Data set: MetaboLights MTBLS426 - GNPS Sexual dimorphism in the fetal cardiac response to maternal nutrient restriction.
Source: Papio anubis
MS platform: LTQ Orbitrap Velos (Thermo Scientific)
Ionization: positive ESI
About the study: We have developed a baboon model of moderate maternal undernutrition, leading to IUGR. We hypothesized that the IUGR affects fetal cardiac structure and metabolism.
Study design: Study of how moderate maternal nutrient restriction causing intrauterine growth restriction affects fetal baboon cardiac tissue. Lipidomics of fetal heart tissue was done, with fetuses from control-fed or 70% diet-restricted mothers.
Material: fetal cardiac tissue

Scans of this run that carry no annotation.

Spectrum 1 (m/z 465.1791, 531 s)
#m/z (Th);INTENSITY
387.2372;579
409.1801;350
433.1827;1000
447.2375;59

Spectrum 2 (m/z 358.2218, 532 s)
#m/z (Th);INTENSITY
86.9650;46
122.9455;136
124.0777;81
140.1190;117
143.9684;913
216.1523;216
226.1821;173
240.1018;43
255.2072;40
256.1548;1000
265.0627;74
270.2895;120
285.1690;48
295.3033;61
298.3521;41
313.2169;103
341.3140;223

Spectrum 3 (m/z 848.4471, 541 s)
#m/z (Th);INTENSITY
245.1673;81
485.9232;168
547.4527;123
551.6508;170
566.3495;100
591.9611;337
627.5267;119
634.8881;305
635.5580;224
712.0928;140
730.4261;104
735.4614;87
747.6621;236
750.3439;100
761.8568;435
763.6827;166
766.7133;93
776.2297;128
790.9586;220
796.4034;396
830.4562;1000
835.5746;155

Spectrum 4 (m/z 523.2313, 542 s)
#m/z (Th);INTENSITY
267.2435;111
279.3119;107
371.2462;185
379.2604;111
380.3409;147
393.3303;206
427.5053;97
441.2689;179
462.3404;117
463.3689;875
465.4088;1000
475.3002;87
487.3852;147
488.7361;121
491.3101;110
500.1783;182
505.4832;766
506.4409;231
511.6608;255
514.4541;895
515.2590;465
517.2568;259

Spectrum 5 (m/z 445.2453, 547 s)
#m/z (Th);INTENSITY
119.0111;47
148.9729;50
223.1448;45
297.3221;59
329.0825;48
341.0811;71
359.1785;71
373.1814;43
382.3857;58
385.1974;70
387.3537;110
403.2214;42
427.4821;263
428.3099;161
429.2034;1000
436.8863;196

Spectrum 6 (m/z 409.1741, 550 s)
#m/z (Th);INTENSITY
183.1326;78
208.9957;98
221.1711;66
250.2275;55
261.1917;53
289.1600;91
291.2546;129
293.3418;106
305.3394;53
331.3243;513
335.2632;67
349.2332;305
352.1549;98
353.1888;132
373.3220;608
377.2766;1000
379.2910;77
391.3356;811
392.4496;542
393.2915;123
394.1790;129
395.9268;162

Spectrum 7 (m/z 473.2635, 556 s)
#m/z (Th);INTENSITY
301.2488;80
329.2780;162
365.8530;108
372.4079;257
380.2924;92
385.3176;110
408.3384;81
410.2155;159
413.0359;438
415.2151;190
417.1626;147
428.2665;140
431.2013;71
432.7606;108
434.4425;210
437.2977;97
438.1854;96
442.3212;73
443.7400;78
455.3680;174
456.3669;1000
464.3426;132

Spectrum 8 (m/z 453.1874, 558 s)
#m/z (Th);INTENSITY
118.9875;99
215.1499;114
232.9831;99
239.1869;215
253.1081;106
302.0337;170
319.1184;285
371.2067;140
378.6702;121
393.3083;197
394.4724;155
395.3557;206
400.1548;119
401.4726;103
403.2200;138
411.3766;301
412.1953;176
417.2054;136
430.2289;171
435.1839;1000
435.8250;405
436.4505;785

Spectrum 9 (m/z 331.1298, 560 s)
#m/z (Th);INTENSITY
83.0992;61
88.1128;45
175.0257;864
180.9993;178
213.1873;199
227.0447;66
231.1315;489
233.2238;77
253.1137;250
255.1441;92
267.3258;43
275.1494;1000
276.2015;119
291.1276;88
299.2610;113
314.3319;115

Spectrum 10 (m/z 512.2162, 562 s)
#m/z (Th);INTENSITY
239.0171;47
303.1524;43
341.3745;82
346.9190;55
371.2901;55
379.2524;43
412.3291;63
425.2392;55
428.2772;81
452.2753;58
453.1177;59
454.1732;100
466.3954;123
467.4307;51
475.8414;62
493.8073;67
495.3543;1000
503.6620;388
504.4957;113

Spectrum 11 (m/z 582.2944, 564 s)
#m/z (Th);INTENSITY
195.0066;65
317.7360;98
350.3181;82
355.2815;47
377.1787;60
396.0495;101
397.8417;79
495.3215;1000
498.9794;79
502.7695;77
520.5228;62
522.2800;61
523.3889;104
525.8378;250
531.5088;179
546.0467;112
555.6167;113
564.8649;102
565.5390;77

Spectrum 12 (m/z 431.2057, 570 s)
#m/z (Th);INTENSITY
98.9839;1000
208.9526;300
210.9495;131
214.9841;57
302.1700;53
364.2818;56
368.8944;55

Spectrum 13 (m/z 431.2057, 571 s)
#m/z (Th);INTENSITY
123.1236;77
172.9016;92
208.9576;78
216.0553;87
225.0328;126
243.1334;134
263.2100;63
279.1732;107
282.2116;67
297.1636;1000
311.3868;131
319.1199;268
320.9876;862
322.0697;66
343.1320;115
344.0683;72
354.2972;62
371.3147;114
386.1809;230
395.2355;151
413.1405;532
414.3114;68

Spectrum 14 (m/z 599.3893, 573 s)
#m/z (Th);INTENSITY
158.9884;46
166.1475;44
184.0916;638
216.0753;669
298.1754;1000
302.1912;261
385.2676;222
459.3596;94
467.3875;285
499.3522;843

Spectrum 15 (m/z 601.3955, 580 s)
#m/z (Th);INTENSITY
123.1166;31
184.1694;215
185.1729;132
186.1755;34
216.1228;351
217.1263;219
218.1281;81
298.2007;105
299.2043;114
300.2068;75
302.1956;44
303.1989;49
304.2013;24
385.2691;21
386.2730;34
387.2757;46
460.2729;34
461.2771;22
499.2991;25
500.3035;97
501.3060;141
601.3950;1000

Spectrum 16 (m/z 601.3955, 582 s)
#m/z (Th);INTENSITY
184.1533;715
185.1759;466
186.2130;133
216.1294;686
217.0737;407
218.0821;137
298.2366;623
299.2472;729
300.2311;673
302.3103;157
303.2523;211
385.3874;92
386.4745;221
387.4419;210
460.5514;101
461.4368;152
468.5560;169
469.5046;323
499.4345;94
500.4608;582
501.4273;1000
584.4192;101

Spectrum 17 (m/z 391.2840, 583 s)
#m/z (Th);INTENSITY
71.0919;146
113.0338;227
148.9582;1000
167.0515;248
261.0573;119
279.1291;992
293.2553;41
321.0914;47
341.9780;54
373.3493;139
374.3410;65

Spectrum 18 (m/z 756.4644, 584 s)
#m/z (Th);INTENSITY
202.1913;95
345.4126;58
373.2280;475
385.3402;1000
455.4609;578
467.5397;163
573.5274;343
585.8131;59
616.4036;74
641.9218;49
656.4150;49
709.7328;387
735.7751;46

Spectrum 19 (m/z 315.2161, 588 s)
#m/z (Th);INTENSITY
155.0004;262
167.1149;107
169.2143;128
170.1488;92
175.1849;90
183.1703;358
185.1155;120
187.1859;1000
191.0615;87
223.2554;83
227.2870;117
229.2025;109
233.1215;172
257.0464;77
259.1277;92
261.1935;80
269.2957;349
279.2733;111
283.1965;248
287.3430;116
297.1479;302
298.3429;146

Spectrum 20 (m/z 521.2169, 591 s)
#m/z (Th);INTENSITY
216.1339;85
260.0460;234
285.0256;110
345.8015;54
391.8716;1000
413.7260;458
414.4027;363
428.8733;73
444.3183;44
445.9549;52
454.9354;55
459.1187;162
459.9557;52
461.2896;69
463.8280;45
467.4909;47
477.8345;48
484.1998;43
503.3605;145
504.2928;143
506.2029;60
512.5555;66

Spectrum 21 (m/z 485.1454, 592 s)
#m/z (Th);INTENSITY
177.0942;58
184.1612;75
284.2654;60
295.7878;86
369.2569;108
371.1765;333
373.3587;65
383.2525;142
384.4073;56
387.2569;68
391.3185;74
392.4320;105
399.8919;1000
425.2291;350
439.5362;70
442.9812;124
450.3823;58
453.7594;159
466.5249;144
467.3662;361
468.2516;192
477.0616;222

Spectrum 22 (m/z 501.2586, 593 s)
#m/z (Th);INTENSITY
305.2637;322
352.3049;216
359.1367;231
360.4285;214
369.0483;172
399.4818;364
401.0622;229
428.9782;188
429.7678;168
433.2045;458
439.5195;194
440.7519;339
443.2292;256
454.7535;348
455.7129;749
482.3261;293
483.4270;986
484.4094;1000
485.1902;377
486.0528;216
490.2315;554
492.6568;250

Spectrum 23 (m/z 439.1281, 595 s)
#m/z (Th);INTENSITY
195.1079;256
201.2381;57
253.2495;64
263.1198;67
283.3213;51
313.1405;1000
344.2296;40
357.3133;94
378.8004;66
383.2042;316
421.3407;191
422.4895;187

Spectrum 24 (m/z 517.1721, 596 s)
#m/z (Th);INTENSITY
138.9302;96
263.1753;109
270.2584;154
310.1961;118
318.9882;96
374.4087;250
403.1611;125
405.2336;100
411.3141;97
412.2541;180
427.3596;113
454.4816;130
457.2837;467
459.3276;395
461.1277;116
474.5634;121
480.8493;106
488.0441;149
493.0035;178
499.2676;248
500.3832;1000
508.9540;261

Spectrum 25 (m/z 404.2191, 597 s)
#m/z (Th);INTENSITY
109.0951;181
111.0208;234
169.0863;303
181.0879;168
199.1781;158
233.0664;178
234.2648;289
258.2260;133
306.8702;142
325.0156;238
333.2827;138
347.1369;156
348.6564;196
349.2821;145
358.6900;242
369.0502;312
373.1104;211
385.7226;205
387.4445;823
388.1287;213
395.2361;218
396.0030;1000

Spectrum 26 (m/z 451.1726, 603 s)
#m/z (Th);INTENSITY
123.0936;156
207.0229;122
245.0525;99
268.3086;133
286.1168;143
301.2220;326
311.1625;104
339.1633;274
345.3254;208
375.0711;174
391.3420;310
393.1516;108
395.1043;114
407.7829;334
410.3078;356
415.4648;159
419.4553;185
428.1122;290
432.4053;237
433.3188;1000
441.8607;115
442.9330;207

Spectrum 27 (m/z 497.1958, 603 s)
#m/z (Th);INTENSITY
127.0153;134
133.0851;76
179.0466;139
181.0260;305
182.0282;145
183.0306;189
195.0408;98
196.0456;73
209.0547;57
283.1074;64
284.1126;79
285.1178;118
313.1196;195
314.1238;260
315.1250;405
357.1463;343
369.1842;242
370.1856;176
371.1880;796
440.1325;222
441.1327;1000
497.1970;594

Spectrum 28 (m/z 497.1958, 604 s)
#m/z (Th);INTENSITY
357.1853;128
371.2261;160
396.0042;44
397.2345;41
439.3568;55
440.2019;240
441.2536;1000
444.7531;62
451.3633;285
479.3680;245
480.5130;173
489.5422;54

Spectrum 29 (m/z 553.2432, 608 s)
#m/z (Th);INTENSITY
296.0642;86
317.7754;49
331.2859;110
332.9516;58
339.2802;96
363.3695;77
441.3740;49
460.5131;56
463.4525;60
481.6838;159
493.1216;169
495.2963;1000
506.7334;237
512.1198;181
513.8696;89
517.1274;88
533.6608;68
535.3994;194
536.9332;181
537.8409;76
544.5103;672
545.5165;52

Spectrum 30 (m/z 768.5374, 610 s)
#m/z (Th);INTENSITY
184.1768;181
302.2733;97
385.4026;580
467.4414;1000
585.6031;380
627.6146;177
668.6846;202

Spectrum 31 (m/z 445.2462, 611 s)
#m/z (Th);INTENSITY
273.2643;40
305.2137;72
326.8571;47
329.1419;43
333.2473;151
347.0302;68
369.3513;71
385.2024;50
389.2035;474
403.1806;43
409.4069;51
413.1960;55
427.2678;140
428.3206;205
429.2246;1000
436.7810;357
437.5087;105

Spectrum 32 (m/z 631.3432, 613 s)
#m/z (Th);INTENSITY
216.0091;67
244.1899;139
262.1161;502
324.3357;73
344.3124;79
371.2380;1000
399.0847;86
437.3624;94
444.2452;71
453.3403;69
538.9671;155
543.3207;104
568.4395;264
569.5926;197
571.3934;73
587.8270;132
596.4848;106
600.7947;79
613.4015;295
614.4616;124
621.4916;88
623.6566;113

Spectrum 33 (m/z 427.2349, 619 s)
#m/z (Th);INTENSITY
129.0808;238
185.1708;68
269.2464;1000
287.3132;294
334.4075;77
341.3063;57
348.0660;49
369.2447;74
383.4348;87
409.3343;86
410.1375;177

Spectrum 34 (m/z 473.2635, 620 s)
#m/z (Th);INTENSITY
256.2298;278
262.8915;263
265.1979;217
293.0254;218
295.9570;266
319.2693;290
329.1684;209
330.2335;479
339.0369;301
375.9149;328
403.0276;451
413.4667;253
415.1162;487
431.5148;333
437.3498;279
441.3658;422
442.5007;271
455.3227;1000
456.2402;383
463.9747;376
464.9522;649
467.7873;211

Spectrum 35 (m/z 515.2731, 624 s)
#m/z (Th);INTENSITY
197.1703;101
251.7312;111
317.7082;114
385.2185;146
395.2972;178
398.9812;93
403.2060;137
414.9108;232
422.1756;1000
422.9223;131
428.3817;114
429.8864;89
455.2629;223
457.3692;229
472.2420;126
483.4800;130
494.9444;113
497.4354;337
498.5423;142
506.1211;879
506.8660;636
507.5190;85

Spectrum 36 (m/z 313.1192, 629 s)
#m/z (Th);INTENSITY
137.1246;43
175.0154;122
227.0467;141
255.8889;224
257.0569;187
257.2454;73
271.1653;150
294.0189;45
300.1120;53
313.1202;1000

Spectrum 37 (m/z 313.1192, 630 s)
#m/z (Th);INTENSITY
83.0993;179
123.0872;40
157.2042;77
163.0754;112
198.0524;57
199.2049;96
215.2632;66
225.1942;62
227.1662;417
236.2759;71
238.2905;78
249.2204;76
253.2917;411
257.2068;740
267.2611;76
271.3184;708
277.1927;130
278.3478;43
281.1704;152
290.2511;78
295.3395;1000

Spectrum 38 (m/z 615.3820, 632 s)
#m/z (Th);INTENSITY
252.0056;525
283.2360;352
305.7792;301
371.3571;627
391.0888;313
401.4919;1000
407.3957;532
416.3640;315
429.4027;708
430.4194;509
507.1430;376
522.0344;376
523.9785;306
534.2125;369
553.1202;899
557.3048;419
560.6227;762
568.5121;286
571.4243;393
597.6655;329
598.6201;495
607.0533;525

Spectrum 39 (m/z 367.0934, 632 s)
#m/z (Th);INTENSITY
99.1222;414
133.0648;1000
144.0608;381
188.9303;435
258.7210;412
287.9556;435
313.8080;393
331.2627;547
350.1127;429
358.7553;423

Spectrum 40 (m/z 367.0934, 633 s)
#m/z (Th);INTENSITY
133.0280;42
139.0861;69
170.8698;40
195.2233;52
217.0928;80
237.0619;42
247.1383;43
265.0770;45
281.1125;45
282.2137;44
293.2794;46
307.1916;98
309.0307;1000
323.0284;53
331.3347;96
340.1505;277
349.2474;511
350.3315;100
358.2841;102
359.3866;102

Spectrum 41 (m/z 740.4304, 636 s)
#m/z (Th);INTENSITY
168.1065;335
202.1183;84
326.1778;77
369.3893;716
373.3147;1000
395.4033;60
451.5149;356
455.5432;58
485.3564;67
529.4062;81
538.0564;75
541.2695;106
569.6020;260
609.6230;57
619.7534;137
647.6382;83
676.0535;86
693.7253;206
710.2082;67
719.0281;59
722.7130;237
723.6596;409

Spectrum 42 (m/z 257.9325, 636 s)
#m/z (Th);INTENSITY
243.1012;1000
257.9322;102

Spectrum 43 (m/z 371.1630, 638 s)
#m/z (Th);INTENSITY
124.9928;195
129.0505;122
132.9909;124
146.9888;203
184.0731;134
226.1677;238
241.1148;204
250.2502;206
259.0927;429
268.3234;1000
286.3188;105
291.2066;122
297.2211;188
310.9265;173
313.0136;111
314.2434;189
315.2120;659
326.9092;196
335.2746;213
343.2010;350
353.2902;383
354.9662;679

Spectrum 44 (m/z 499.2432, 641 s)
#m/z (Th);INTENSITY
295.7679;262
298.2910;95
359.2607;88
371.3936;136
378.0262;126
384.2216;183
392.0492;208
393.1324;137
398.9816;416
399.8071;133
406.9776;1000
431.7346;215
432.4731;197
437.3192;664
439.2154;340
464.4091;196
467.2422;134
476.0772;90
477.8166;144
481.2946;180
482.3521;473
490.9044;304

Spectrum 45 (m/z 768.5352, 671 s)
#m/z (Th);INTENSITY
102.0910;29
166.1591;34
184.0736;19
184.1694;349
285.1804;16
302.1958;47
385.2692;187
467.3474;229
585.3754;14
628.4147;14
668.4459;101
768.5350;1000

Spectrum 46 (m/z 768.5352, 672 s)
#m/z (Th);INTENSITY
184.1418;207
302.1840;43
385.3609;235
467.4413;1000
585.5615;50
627.7457;144
668.5693;333

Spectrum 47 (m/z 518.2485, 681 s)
#m/z (Th);INTENSITY
184.1266;226
371.3194;234
372.2660;176
419.3808;193
424.8121;158
430.1868;116
440.4826;431
441.3928;664
446.1182;206
451.7615;214
455.4105;122
458.4867;241
460.4576;166
473.4795;115
483.4326;219
486.3936;461
489.9096;96
497.4078;104
500.3669;934
501.3767;1000
510.3920;269
512.7930;346

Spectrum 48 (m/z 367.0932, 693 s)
#m/z (Th);INTENSITY
133.0925;96
209.1663;44
296.1680;45
307.2247;146
309.1283;1000
321.3912;81
324.8396;72
335.4149;152
340.2193;312
349.4083;374

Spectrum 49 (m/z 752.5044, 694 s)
#m/z (Th);INTENSITY
168.1258;246
184.2105;125
364.3103;56
369.2848;228
372.4341;108
385.2498;140
392.3788;112
425.2761;110
451.4942;1000
467.6736;75
569.4579;79
612.5720;153
650.7570;97
652.6124;577
676.2331;73
685.6480;65
692.4717;97
694.5210;78
710.5286;62
734.2341;119
735.0031;121
735.6946;195

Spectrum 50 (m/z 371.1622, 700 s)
#m/z (Th);INTENSITY
111.0408;84
129.0336;326
137.1797;88
146.9717;81
168.1089;62
177.1387;85
217.2452;109
221.1931;97
241.2206;171
259.1908;771
265.3017;109
268.3031;786
283.2101;129
307.2364;84
311.1052;225
315.1708;78
325.3420;82
328.6558;127
330.1559;70
343.3540;77
353.3769;408
355.1172;1000

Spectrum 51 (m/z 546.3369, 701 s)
#m/z (Th);INTENSITY
170.0126;448
407.3886;108
425.3300;858
456.4372;268
457.3534;1000
467.3801;117
483.3641;377
485.3381;368
488.7390;659
489.7814;90
500.5086;55
528.6266;42
529.4286;69
537.7950;86

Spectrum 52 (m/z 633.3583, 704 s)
#m/z (Th);INTENSITY
199.0238;74
202.0390;135
216.0810;358
229.8788;51
251.8021;67
258.9562;50
340.0739;55
349.9703;52
387.1971;277
416.3688;85
419.3578;107
551.2906;50
560.9844;84
566.5603;1000
567.5082;69
570.4141;51
571.2076;56
576.2198;199
586.4930;161
591.4708;121
601.4580;263
621.8966;118

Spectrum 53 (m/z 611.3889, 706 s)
#m/z (Th);INTENSITY
184.1598;390
196.1268;173
310.2435;1000
355.1433;309
356.0828;314
371.2790;430
473.4572;130
479.3475;175
502.8617;188
511.3941;228
533.6201;142
549.6978;220
551.0009;376
561.4786;290
564.6682;277
569.0864;479
576.4255;195
578.5842;216
589.0475;168
593.5890;172
602.3176;225
603.0811;129

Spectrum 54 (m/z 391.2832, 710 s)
#m/z (Th);INTENSITY
71.0586;187
113.0566;197
148.9392;1000
166.9742;164
214.1512;47
261.0445;87
277.0746;68
279.1439;781
356.2209;42
359.3838;40
373.3919;152

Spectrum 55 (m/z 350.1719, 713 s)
#m/z (Th);INTENSITY
124.1563;45
135.9923;1000
218.2186;128
256.1651;290

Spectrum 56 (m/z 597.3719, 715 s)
#m/z (Th);INTENSITY
182.0855;535
216.1040;779
217.0533;67
295.9415;83
298.3394;158
347.7915;78
383.3245;1000
416.3275;159
465.4282;184
497.6832;70
499.4649;206
524.6227;106
535.6891;94
537.4486;102
541.4399;182
546.4586;91
547.2297;132
551.2535;478
555.2445;74
579.3406;133
580.2489;222
588.2792;75

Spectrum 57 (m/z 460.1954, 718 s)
#m/z (Th);INTENSITY
118.9805;733
133.1054;78
134.9680;130
185.1854;89
186.1437;73
216.2072;64
265.1333;167
295.2121;89
366.2469;232
383.2579;1000
415.4133;119
443.4273;82

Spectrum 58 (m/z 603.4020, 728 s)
#m/z (Th);INTENSITY
521.5016;49
531.1865;44
536.9529;750
545.3811;1000
553.3978;88
557.6733;277

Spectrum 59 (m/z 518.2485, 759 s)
#m/z (Th);INTENSITY
151.1916;69
347.6972;105
380.8953;116
391.2790;129
400.0207;94
431.3099;199
446.3500;122
451.1112;88
452.1622;1000
456.8972;104
457.9301;97
458.5471;116
459.2129;100
465.4882;297
472.0455;334
476.5180;265
482.8047;73
487.3951;747
488.5178;75
501.5599;503
509.7054;353
510.3422;336

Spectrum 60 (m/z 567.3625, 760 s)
#m/z (Th);INTENSITY
284.2790;290
423.4813;44
429.4256;165
466.9745;170
468.4481;79
481.5427;369
482.4152;76
485.4643;1000
486.4703;198
488.3492;69
500.5114;42
509.4537;569
511.4098;52
527.2872;49
549.7184;119

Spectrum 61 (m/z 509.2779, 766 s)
#m/z (Th);INTENSITY
138.0200;136
240.2812;72
243.7557;75
271.3232;69
376.7166;153
393.3279;57
422.5109;57
436.1785;114
449.4574;218
453.4104;1000
454.2896;280
458.4324;282
462.6863;262
463.4242;222
467.4439;90
477.4760;129
483.0439;68
488.0657;149
491.5240;149
492.3890;63
500.1968;84
504.5230;107

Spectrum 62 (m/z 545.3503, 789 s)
#m/z (Th);INTENSITY
383.8916;96
405.8752;56
414.7018;129
415.6860;135
430.1428;54
431.0163;71
444.7687;796
445.4947;545
446.3952;211
451.1131;172
459.2097;1000
460.0129;358
471.8438;63
477.5106;83
478.5441;148
482.3145;47
483.2686;67
485.1828;102
495.5533;91
500.8834;57
527.4290;98
536.2341;154

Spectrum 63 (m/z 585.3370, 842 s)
#m/z (Th);INTENSITY
216.0907;574
298.2074;72
331.2424;42
351.9891;42
367.3796;54
371.2742;1000
381.4079;60
385.2391;308
386.3159;135
531.6085;270
535.7997;513
538.4410;82
